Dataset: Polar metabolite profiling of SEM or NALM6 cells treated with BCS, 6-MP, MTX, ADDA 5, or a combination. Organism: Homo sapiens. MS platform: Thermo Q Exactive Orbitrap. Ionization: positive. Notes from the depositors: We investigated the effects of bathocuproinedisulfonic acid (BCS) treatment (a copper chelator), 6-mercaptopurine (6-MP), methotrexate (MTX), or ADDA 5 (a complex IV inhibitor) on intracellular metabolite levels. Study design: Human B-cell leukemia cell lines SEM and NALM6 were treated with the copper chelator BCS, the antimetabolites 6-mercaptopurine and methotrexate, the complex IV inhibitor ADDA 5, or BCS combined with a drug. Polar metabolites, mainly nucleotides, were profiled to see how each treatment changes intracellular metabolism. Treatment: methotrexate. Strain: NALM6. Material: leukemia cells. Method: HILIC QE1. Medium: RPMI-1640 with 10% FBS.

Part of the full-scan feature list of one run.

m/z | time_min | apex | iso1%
202.070 | 6.54 | 1.6e6 | -
322.076 | 6.54 | 1.2e6 | -
149.026 | 6.54 | 1.0e6 | -
166.053 | 6.56 | 7.6e6 | 6
172.066 | 6.56 | 2.9e6 | -
280.136 | 6.56 | 2.7e6 | 17
118.086 | 6.65 | 4.3e6 | -
278.086 | 6.65 | 2.8e6 | -
296.131 | 6.65 | 1.9e6 | -
243.097 | 6.65 | 9.7e5 | -
225.047 | 6.67 | 1.6e6 | -
167.045 | 6.73 | 1.0e7 | 8
137.034 | 6.73 | 7.1e6 | 6
203.066 | 6.75 | 4.7e7 | 8
185.055 | 6.75 | 2.2e7 | 8
192.050 | 6.75 | 5.7e6 | 7
247.057 | 6.75 | 1.9e6 | -
121.039 | 6.75 | 1.2e6 | -
155.045 | 6.78 | 4.1e6 | 7
323.012 | 6.78 | 3.1e6 | 9
162.076 | 6.78 | 1.7e6 | 9
178.070 | 6.78 | 1.4e6 | -
319.004 | 6.78 | 1.2e6 | -
122.081 | 6.78 | 1.2e6 | -
216.086 | 6.83 | 2.1e6 | -
248.076 | 6.83 | 2.1e6 | 9
187.071 | 6.83 | 1.5e6 | -
293.097 | 6.83 | 1.1e6 | -
124.087 | 6.86 | 1.9e8 | -
125.084 | 6.86 | 1.7e6 | -
253.104 | 6.91 | 2.0e6 | -
217.081 | 6.94 | 2.4e6 | 9
359.071 | 6.97 | 1.5e6 | 21
172.060 | 6.97 | 1.1e6 | -
165.087 | 7.07 | 4.1e6 | -
202.034 | 7.07 | 1.2e6 | 8
125.084 | 7.15 | 1.9e6 | -
124.082 | 7.15 | 1.2e6 | -
125.090 | 7.18 | 7.0e6 | -
304.066 | 7.23 | 1.3e6 | -
165.087 | 7.26 | 5.9e6 | 5
231.097 | 7.26 | 1.5e6 | 9
132.065 | 7.29 | 4.3e6 | -
124.087 | 7.31 | 2.3e8 | 7
98.071 | 7.31 | 1.2e7 | 4
125.084 | 7.31 | 2.4e6 | 6
99.079 | 7.31 | 2.1e6 | -
85.039 | 7.31 | 9.5e5 | -
132.076 | 7.34 | 8.4e6 | -
219.097 | 7.37 | 6.5e6 | 9
201.086 | 7.37 | 1.7e6 | 8
124.082 | 7.37 | 1.5e6 | -
118.086 | 7.39 | 4.3e6 | -
212.094 | 7.39 | 2.9e6 | 12
194.065 | 7.39 | 1.3e6 | -
238.091 | 7.39 | 1.1e6 | -
120.065 | 7.42 | 1.2e7 | 5
441.162 | 7.42 | 9.2e6 | 21
412.116 | 7.42 | 2.9e6 | 15
280.091 | 7.47 | 1.2e6 | -
132.065 | 7.50 | 4.8e7 | 6
86.060 | 7.50 | 2.0e6 | -
114.055 | 7.50 | 1.2e6 | -
74.060 | 7.50 | 9.7e5 | -
340.046 | 7.50 | 9.6e5 | -
258.109 | 7.53 | 2.5e8 | 9
233.076 | 7.53 | 1.1e7 | 9
215.066 | 7.53 | 3.0e6 | 8
184.073 | 7.53 | 2.5e6 | 5
711.068 | 7.53 | 2.0e6 | -
133.073 | 7.53 | 1.3e6 | -
125.076 | 7.56 | 2.8e6 | -
90.055 | 7.56 | 2.4e6 | -
715.062 | 7.56 | 1.8e6 | 7
338.049 | 7.56 | 1.2e6 | -
319.063 | 7.56 | 9.6e5 | -
99.079 | 7.58 | 2.3e6 | -
125.084 | 7.58 | 1.9e6 | -
124.091 | 7.61 | 1.6e6 | 13
258.124 | 7.61 | 1.4e6 | -
114.066 | 7.61 | 1.3e6 | -
132.076 | 7.64 | 1.3e8 | 4
203.066 | 7.64 | 3.2e7 | 8
185.055 | 7.64 | 7.2e6 | 8
713.065 | 7.64 | 2.3e6 | -
167.045 | 7.64 | 2.1e6 | 10
709.071 | 7.64 | 1.3e6 | -
717.059 | 7.64 | 1.3e6 | -
98.071 | 7.66 | 8.8e6 | -
345.056 | 7.74 | 6.4e6 | 13
118.086 | 7.74 | 6.3e6 | 5
90.055 | 7.74 | 4.9e6 | 3
170.057 | 7.74 | 3.9e6 | 4
280.136 | 7.74 | 2.2e6 | 19
278.086 | 7.74 | 2.1e6 | 12
253.104 | 7.74 | 1.7e6 | -
367.037 | 7.74 | 1.6e6 | 17
74.096 | 7.74 | 1.6e6 | -
155.045 | 7.74 | 1.3e6 | -
94.062 | 7.74 | 1.3e6 | -
191.066 | 7.74 | 1.2e6 | -
166.071 | 7.74 | 1.1e6 | -
158.154 | 7.74 | 1.1e6 | -
111.091 | 7.74 | 1.0e6 | -
323.094 | 7.74 | 9.8e5 | -
348.070 | 7.77 | 2.2e6 | 12
104.107 | 7.88 | 1.2e7 | 6
664.115 | 7.88 | 1.0e7 | 25
146.092 | 7.88 | 2.4e6 | 9
136.061 | 7.88 | 1.1e6 | -
123.055 | 7.93 | 2.3e6 | 7
124.082 | 7.93 | 1.3e6 | -
147.076 | 7.96 | 1.5e8 | -
84.044 | 7.96 | 6.5e6 | -
118.086 | 7.96 | 3.8e6 | -
169.058 | 7.96 | 1.2e6 | -
131.053 | 8.01 | 3.2e6 | -
147.076 | 8.09 | 2.3e8 | 4
130.050 | 8.09 | 1.4e8 | 5
126.022 | 8.09 | 1.8e7 | 2
249.107 | 8.09 | 1.1e7 | 10
84.044 | 8.09 | 9.2e6 | 5
171.076 | 8.09 | 4.8e6 | 9
133.060 | 8.09 | 3.1e6 | -
231.097 | 8.09 | 1.3e6 | -
368.081 | 8.12 | 5.3e6 | 14
101.071 | 8.12 | 3.1e6 | 5
247.092 | 8.12 | 2.3e6 | 11
148.073 | 8.12 | 1.7e6 | -
125.090 | 8.15 | 1.3e7 | -
125.084 | 8.15 | 2.0e6 | -
124.082 | 8.15 | 1.5e6 | -
351.055 | 8.15 | 1.2e6 | -
141.018 | 8.15 | 9.5e5 | -
268.102 | 8.17 | 6.1e6 | 10
361.056 | 8.17 | 2.8e6 | 14
250.091 | 8.17 | 2.0e6 | 9
209.076 | 8.17 | 1.1e6 | -
147.082 | 8.17 | 1.1e6 | -
361.182 | 8.17 | 1.0e6 | -
166.071 | 8.17 | 1.0e6 | -
125.084 | 8.20 | 1.3e6 | -
233.076 | 8.23 | 5.9e6 | 8
333.085 | 8.23 | 4.2e6 | -
191.066 | 8.23 | 1.7e6 | 9
383.038 | 8.23 | 1.6e6 | 15
192.050 | 8.23 | 1.4e6 | -
263.087 | 8.25 | 2.7e7 | 10
133.060 | 8.25 | 2.0e7 | 4
177.039 | 8.25 | 4.0e6 | -
245.076 | 8.25 | 3.1e6 | 9
329.061 | 8.25 | 2.0e6 | 13
87.055 | 8.25 | 1.8e6 | -
218.065 | 8.25 | 1.6e6 | 8
373.037 | 8.25 | 1.4e6 | -
116.034 | 8.25 | 1.4e6 | -
206.065 | 8.25 | 1.2e6 | -
294.081 | 8.25 | 1.2e6 | 17
322.076 | 8.25 | 1.1e6 | -
98.071 | 8.36 | 7.7e6 | -
104.070 | 8.39 | 1.0e6 | -
148.060 | 8.41 | 4.0e8 | 0
130.050 | 8.41 | 9.1e7 | 5
149.063 | 8.41 | 2.3e7 | 2
84.044 | 8.41 | 1.8e7 | 4
102.055 | 8.41 | 1.7e7 | 4
206.055 | 8.41 | 5.4e6 | 9
184.064 | 8.41 | 4.1e6 | -
154.074 | 8.41 | 3.6e6 | -
124.999 | 8.41 | 2.0e6 | -
184.084 | 8.41 | 1.7e6 | -
185.070 | 8.41 | 1.5e6 | -
184.073 | 8.44 | 4.6e8 | 5
367.138 | 8.44 | 2.8e7 | 11
148.065 | 8.44 | 1.8e6 | -
148.052 | 8.44 | 1.2e6 | -
241.081 | 8.44 | 9.5e5 | 13
98.071 | 8.49 | 5.8e6 | -
102.055 | 8.52 | 8.9e6 | -
262.050 | 8.52 | 4.0e6 | -
184.066 | 8.52 | 2.8e6 | -
106.050 | 8.52 | 2.7e6 | -
216.063 | 8.52 | 2.4e6 | -
76.039 | 8.52 | 1.7e6 | -
104.107 | 8.55 | 2.0e6 | -
124.082 | 8.55 | 1.1e6 | -
112.039 | 8.55 | 1.0e6 | -
125.084 | 8.57 | 1.8e6 | -
124.091 | 8.57 | 1.1e6 | -
124.082 | 8.60 | 1.1e6 | -
125.090 | 8.74 | 8.5e6 | -
308.090 | 8.74 | 1.1e6 | 11
162.076 | 8.76 | 2.0e7 | 6
130.050 | 8.76 | 7.9e6 | -
134.044 | 8.76 | 7.7e6 | 4
180.086 | 8.76 | 5.2e6 | 7
144.065 | 8.76 | 3.3e6 | -
688.134 | 8.76 | 1.2e6 | 28
88.039 | 8.76 | 1.2e6 | -
74.096 | 8.76 | 1.2e6 | -
